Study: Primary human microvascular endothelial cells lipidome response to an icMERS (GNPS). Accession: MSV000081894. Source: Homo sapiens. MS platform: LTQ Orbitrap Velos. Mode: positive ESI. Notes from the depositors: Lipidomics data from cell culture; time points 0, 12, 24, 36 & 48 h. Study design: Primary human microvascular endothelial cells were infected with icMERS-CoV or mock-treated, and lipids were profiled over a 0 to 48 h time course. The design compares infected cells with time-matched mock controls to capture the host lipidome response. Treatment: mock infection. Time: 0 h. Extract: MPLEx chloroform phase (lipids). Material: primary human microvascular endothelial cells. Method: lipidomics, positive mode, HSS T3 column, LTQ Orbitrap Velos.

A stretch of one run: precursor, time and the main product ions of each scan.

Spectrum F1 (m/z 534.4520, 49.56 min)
105.000 12
106.996 36
109.101 16
111.116 10
123.116 13
179.107 9
264.265 10
356.389 67
423.178 15
479.235 100

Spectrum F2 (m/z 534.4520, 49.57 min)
328.335 8
348.364 9
447.436 10
474.477 6
476.535 15
478.349 10
479.328 36
498.610 11
516.525 100
517.408 20

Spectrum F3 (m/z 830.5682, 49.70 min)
184.063 100
544.538 3
645.720 12
771.618 11
812.657 4

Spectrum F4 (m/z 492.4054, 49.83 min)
434.477 3
436.491 2
437.307 15
439.232 2
445.465 2
447.298 100
456.424 2
474.443 19
475.431 6

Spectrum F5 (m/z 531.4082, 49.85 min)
111.068 8
125.074 4
167.174 4
273.121 41
291.203 30
345.174 100
475.309 8
512.670 6
513.453 62
514.383 4

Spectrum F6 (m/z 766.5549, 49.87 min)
184.083 8
580.649 11
581.741 36
583.634 11
625.623 100
668.733 7
679.528 64
707.517 34
749.004 19
749.654 34

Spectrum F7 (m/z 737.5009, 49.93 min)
184.111 31
551.472 9
552.529 100
661.802 6
677.783 9
678.639 20
679.552 82
719.732 18
720.783 8
727.816 6

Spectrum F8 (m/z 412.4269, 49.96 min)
282.278 4
300.345 35
301.238 14
338.365 8
367.442 3
394.412 100
395.421 13

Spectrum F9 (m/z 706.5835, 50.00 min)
125.000 3
184.074 100
185.077 17
186.078 13

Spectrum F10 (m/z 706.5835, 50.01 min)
184.084 100
185.058 30
186.058 22
187.048 3
340.062 5
687.727 3
688.644 14

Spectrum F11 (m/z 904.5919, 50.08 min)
309.274 17
341.367 13
688.603 14
702.471 12
720.051 13
755.567 13
799.833 13
869.245 14
886.688 50
887.822 100

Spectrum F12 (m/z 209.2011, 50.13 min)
149.051 100
167.043 57
190.997 85

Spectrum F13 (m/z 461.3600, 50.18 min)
85.121 38
99.089 42
113.121 9
141.136 76
149.027 18
155.167 69
289.136 100
303.110 87
307.207 36
321.188 29

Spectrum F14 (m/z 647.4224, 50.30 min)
479.205 4
535.334 13
591.409 100
592.291 3

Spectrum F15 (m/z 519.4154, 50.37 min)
125.125 4
191.168 5
235.189 4
349.398 4
389.385 4
459.459 7
463.294 20
483.468 8
501.495 100
502.366 6

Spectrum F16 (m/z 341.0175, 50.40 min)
97.074 10
123.110 6
159.162 6
197.033 7
249.310 6
267.324 15
285.357 33
299.198 6
324.976 100
325.999 59

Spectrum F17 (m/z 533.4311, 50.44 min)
326.344 3
347.215 7
421.432 4
473.563 3
475.538 15
477.387 12
497.413 9
514.839 6
515.521 100
516.592 7

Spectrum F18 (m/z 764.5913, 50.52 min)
184.051 13
577.591 5
578.686 6
579.627 91
623.571 49
706.632 100
746.571 3

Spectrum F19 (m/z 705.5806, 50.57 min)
125.000 2
184.073 100
185.077 28
186.078 11

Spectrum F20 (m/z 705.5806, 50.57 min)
184.052 100
185.055 26
186.067 10
687.549 16

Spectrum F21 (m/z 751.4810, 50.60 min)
184.092 14
610.447 2
647.541 27
704.259 3
705.575 100

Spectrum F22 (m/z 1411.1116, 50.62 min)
703.668 49
704.667 53
705.685 15
706.660 64
707.628 70
708.606 17
721.716 8
889.718 73
890.693 100
891.669 28

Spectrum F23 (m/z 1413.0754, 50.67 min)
705.955 8
706.616 100
707.548 40
708.549 4
720.622 15
721.623 6
889.682 7
890.716 5
891.724 5
892.705 3

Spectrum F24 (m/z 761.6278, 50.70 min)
184.056 100
185.100 19
483.502 29
503.207 9
505.381 8
576.692 61
607.718 9
703.595 30
743.789 12
744.715 12

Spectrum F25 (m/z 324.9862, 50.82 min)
309.963 1
324.987 100

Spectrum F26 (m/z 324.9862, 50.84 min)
111.061 18
267.220 27
269.320 24
279.291 33
280.192 20
289.227 47
293.280 33
306.353 41
307.276 100
308.223 19

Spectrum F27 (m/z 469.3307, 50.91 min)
217.150 33
329.249 30
357.297 7
384.357 6
409.082 9
427.489 8
450.661 26
451.538 100
452.439 51
461.113 9

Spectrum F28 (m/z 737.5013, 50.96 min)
184.088 22
185.114 6
551.665 11
552.586 100
639.557 12
678.385 12
679.546 96
702.732 7
719.766 14
720.676 7

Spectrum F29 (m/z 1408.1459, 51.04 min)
685.594 3
686.608 3
703.619 80
704.618 100
705.616 28
717.593 4
718.578 3
886.667 48
887.703 71
888.728 24

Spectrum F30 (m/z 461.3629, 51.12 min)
85.069 33
99.119 38
141.127 70
155.200 72
195.121 19
289.085 100
303.109 92
307.203 41
321.242 24
445.099 43

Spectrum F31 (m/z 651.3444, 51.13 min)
137.127 3
277.238 10
295.287 87
321.980 40
341.337 7
371.096 4
594.407 5
595.423 15
632.386 2
634.165 100

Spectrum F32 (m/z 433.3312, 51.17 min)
127.141 77
141.090 84
149.090 35
275.145 96
289.114 100
293.167 42
307.203 37
344.084 22
345.060 61
415.459 33

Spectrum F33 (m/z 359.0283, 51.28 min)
91.054 100
195.084 85

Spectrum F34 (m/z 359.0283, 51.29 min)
139.086 11
211.087 16
235.138 11
285.357 20
303.288 24
313.289 42
327.273 15
341.267 100
342.398 27
352.758 11

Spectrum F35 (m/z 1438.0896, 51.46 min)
706.596 94
707.621 3
720.611 13
730.574 2
732.570 100
733.552 3
746.631 12
889.652 6
915.687 6
1379.097 4

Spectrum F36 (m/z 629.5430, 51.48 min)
203.200 3
269.277 4
270.264 7
271.278 5
309.379 3
341.293 96
342.294 100
343.324 50
345.299 3
611.656 8

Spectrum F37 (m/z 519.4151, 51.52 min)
151.146 6
233.143 6
337.417 4
461.495 9
463.403 9
473.572 8
477.506 5
483.509 9
501.494 100
502.480 18

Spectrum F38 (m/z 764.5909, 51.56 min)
184.067 10
577.633 2
578.648 3
579.584 37
623.574 100
706.592 33

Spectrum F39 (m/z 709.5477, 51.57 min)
125.000 2
184.074 100
185.077 39
186.078 30
187.081 5

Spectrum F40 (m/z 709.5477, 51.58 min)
184.007 100
185.035 37
186.048 23
187.013 3

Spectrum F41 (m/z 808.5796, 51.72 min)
184.082 100
185.064 14
186.062 3
227.206 15
255.212 15
283.252 24

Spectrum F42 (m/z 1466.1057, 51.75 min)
732.639 58
733.653 100
734.626 56
746.628 7
747.656 13
748.657 8
916.732 6
917.691 3
1407.220 4

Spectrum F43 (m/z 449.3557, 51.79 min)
85.071 40
99.103 29
141.077 90
142.106 79
289.176 37
290.168 85
291.166 92
308.197 31
309.254 36
431.494 100

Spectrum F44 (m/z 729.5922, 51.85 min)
184.064 100
546.625 2
669.602 5
670.569 20
711.653 15

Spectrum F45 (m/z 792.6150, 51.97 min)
184.088 6
605.655 12
606.728 19
607.644 100
651.650 9
707.691 3
733.628 13
734.653 33

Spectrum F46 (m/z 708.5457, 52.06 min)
125.000 3
184.074 100
185.077 26
186.078 12

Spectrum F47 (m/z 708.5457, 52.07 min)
184.047 100
185.045 25
186.061 11
652.289 4
662.532 2

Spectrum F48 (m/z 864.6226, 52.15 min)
120.966 3
184.074 100
185.078 5
207.999 19
227.201 4
289.088 3
326.378 4
502.306 2
657.589 5
679.566 17

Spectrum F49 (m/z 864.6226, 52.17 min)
540.490 5
657.695 2
679.672 100
732.619 14
733.616 62
766.769 4
777.672 4
806.676 16
846.619 5
847.748 3

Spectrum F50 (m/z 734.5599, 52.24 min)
184.094 100
185.075 27
186.078 11

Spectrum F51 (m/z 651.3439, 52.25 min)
277.277 13
295.255 98
321.985 48
341.380 2
371.076 3
595.435 6
632.847 8
633.722 20
634.337 100

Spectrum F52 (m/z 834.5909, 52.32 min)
184.070 100
185.063 20
186.074 7
208.036 3
227.167 12
309.320 22
627.636 4
649.616 18
747.630 17
816.752 3

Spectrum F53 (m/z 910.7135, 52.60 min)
184.074 16
247.754 3
259.779 3
262.051 9
283.020 100
629.549 12
651.537 5
669.542 3
679.083 3
800.742 3

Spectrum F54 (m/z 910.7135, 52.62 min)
283.003 49
309.380 4
543.545 3
629.721 21
650.691 4
651.559 100
669.684 8
772.516 3
892.812 13
893.662 3

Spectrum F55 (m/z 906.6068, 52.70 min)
309.350 94
310.284 53
649.613 27
846.794 36
871.938 29
872.882 28
876.494 47
877.325 30
888.937 100
889.845 64

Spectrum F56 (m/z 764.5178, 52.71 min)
91.054 3
95.085 4
125.000 4
131.086 3
184.074 100
227.201 31
255.232 25
283.264 33
313.274 3
623.504 34

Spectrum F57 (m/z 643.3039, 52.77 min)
249.752 3
267.215 41
268.241 12
269.251 14
339.965 9
341.025 4
341.976 12
624.648 3
626.205 100

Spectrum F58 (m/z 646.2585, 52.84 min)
283.105 16
364.227 20
571.546 15
572.725 13
586.447 16
589.811 12
627.604 55
628.570 100
629.443 63
637.763 18

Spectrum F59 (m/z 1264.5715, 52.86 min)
307.193 31
308.264 46
309.297 70
310.259 100
311.383 22
333.386 19
782.762 32
783.754 37
900.016 19
982.958 18

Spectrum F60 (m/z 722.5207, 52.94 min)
184.053 85
185.079 18
186.058 6
359.296 30
361.323 17
362.276 57
364.276 100
581.632 5
598.558 11
704.585 21
